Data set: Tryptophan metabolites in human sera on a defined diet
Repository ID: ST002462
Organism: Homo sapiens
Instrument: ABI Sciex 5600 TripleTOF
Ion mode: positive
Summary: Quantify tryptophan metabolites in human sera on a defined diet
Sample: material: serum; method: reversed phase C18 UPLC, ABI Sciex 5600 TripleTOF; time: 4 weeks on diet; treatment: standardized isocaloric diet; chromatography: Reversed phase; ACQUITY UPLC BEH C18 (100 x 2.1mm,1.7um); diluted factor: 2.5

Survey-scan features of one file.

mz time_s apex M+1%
370.854 1125 7.4e1 -
395.431 1127 2.1e2 -
400.809 1127 1.0e2 -
405.379 1127 9.7e1 -
370.353 1127 7.7e1 -
475.390 1127 7.0e1 -
373.141 1127 6.7e1 -
199.113 1127 6.6e1 -
164.159 1127 6.5e1 -
350.225 1127 5.0e1 -
384.368 1129 1.5e2 -
261.176 1129 1.5e2 -
465.398 1129 1.2e2 -
367.379 1129 1.2e2 -
463.388 1129 1.1e2 -
449.414 1129 9.4e1 -
488.418 1129 9.4e1 -
421.374 1129 9.2e1 -
489.406 1129 8.4e1 -
395.380 1129 7.1e1 -
473.401 1129 6.7e1 -
350.293 1129 6.4e1 -
219.232 1129 4.1e1 -
97.107 1129 2.7e1 -
431.436 1132 2.4e2 -
305.190 1132 2.3e2 -
313.177 1132 1.0e2 -
391.878 1132 8.2e1 -
357.341 1132 7.6e1 -
372.362 1132 7.2e1 -
395.369 1132 7.0e1 -
123.091 1132 5.6e1 -
408.791 1132 5.1e1 -
150.041 1132 4.1e1 -
432.440 1134 1.2e2 -
313.312 1134 7.4e1 -
245.253 1134 4.0e1 -
188.072 1136 1.0e2 -
125.104 1136 5.2e1 -
284.324 1136 4.2e1 -
311.180 1136 4.2e1 -
283.292 1139 8.6e1 -
299.327 1141 1.6e2 -
397.797 1141 1.0e2 -
165.106 1141 7.9e1 -
404.826 1141 7.9e1 -
367.344 1141 6.6e1 -
383.334 1141 6.3e1 -
420.364 1141 6.0e1 -
211.131 1141 3.9e1 -
163.125 1141 3.6e1 -
441.348 1143 1.8e2 -
441.408 1143 8.0e1 -
408.353 1145 3.3e2 36
228.219 1145 3.3e2 -
226.203 1145 2.8e2 -
296.327 1145 2.5e2 -
424.319 1145 1.7e2 -
436.831 1145 9.1e1 -
443.384 1145 8.3e1 -
223.191 1145 7.5e1 -
193.177 1145 6.5e1 -
191.163 1145 5.6e1 -
185.135 1145 5.0e1 -
175.165 1145 3.5e1 -
218.130 1148 7.9e1 -
163.090 1148 4.0e1 -
124.097 1150 4.9e2 -
80.055 1150 3.0e2 -
423.818 1150 1.8e2 -
250.204 1150 1.1e2 -
308.327 1150 8.5e1 -
121.111 1150 6.2e1 -
361.314 1150 5.0e1 -
52.009 1150 3.4e1 -
424.827 1152 5.3e2 60
370.299 1152 4.5e2 67
400.317 1152 3.9e2 -
390.816 1152 3.1e2 -
410.810 1152 2.9e2 -
319.228 1152 2.8e2 -
217.127 1152 2.5e2 -
371.143 1152 1.9e2 -
410.301 1152 1.8e2 -
409.800 1152 1.7e2 -
349.221 1152 1.7e2 -
205.104 1152 1.5e2 -
315.210 1152 1.5e2 -
327.237 1152 1.1e2 -
236.192 1152 1.1e2 -
350.833 1152 1.1e2 -
426.336 1152 9.9e1 -
203.198 1152 9.1e1 -
167.049 1152 8.1e1 -
273.195 1152 8.0e1 -
336.168 1152 7.8e1 -
221.176 1152 7.2e1 -
295.184 1152 7.0e1 -
211.191 1152 6.6e1 -
135.128 1152 4.5e1 -
153.105 1152 4.4e1 -
123.127 1152 3.8e1 -
140.081 1155 7.7e1 -
313.174 1155 6.0e1 -
137.976 1155 4.5e1 -
215.147 1159 7.6e1 -
279.124 1159 5.1e1 -
154.982 1159 4.1e1 -
179.123 1159 3.6e1 -
144.010 1162 1.3e2 -
151.090 1162 2.8e1 -
201.094 1162 2.6e1 -
105.962 1164 5.7e1 -
125.974 1164 5.1e1 -
178.140 1164 3.7e1 -
107.093 1164 2.4e1 -
149.072 1164 1.7e1 -
104.017 1166 3.3e2 -
108.970 1166 1.3e2 -
145.047 1166 7.8e1 -
225.983 1166 7.0e1 -
106.013 1166 4.8e1 -
151.126 1168 5.3e1 -
162.065 1168 3.5e1 -
88.082 1168 2.9e1 -
56.968 1171 1.5e2 -
132.014 1173 4.5e2 -
205.104 1173 3.5e2 -
88.020 1175 4.5e1 -
83.002 1175 3.7e1 -
90.514 1178 2.8e2 -
341.135 1178 2.7e2 -
131.941 1178 2.3e2 -
119.097 1180 3.3e1 -
130.098 1180 3.3e1 -
148.990 1180 2.9e1 -
158.131 1180 2.8e1 -
150.039 1180 2.8e1 -
62.986 1180 2.6e1 -
191.955 1182 7.1e1 -
221.136 1182 6.7e1 -
139.976 1182 6.6e1 -
123.976 1182 4.0e1 -
157.098 1182 3.7e1 -
129.962 1187 9.3e1 -
71.934 1189 3.2e2 -
139.999 1189 4.7e1 -
149.969 1189 2.6e1 -
220.135 1191 3.5e2 -
72.941 1191 3.1e2 -
73.949 1191 1.9e2 -
81.943 1194 6.1e1 -
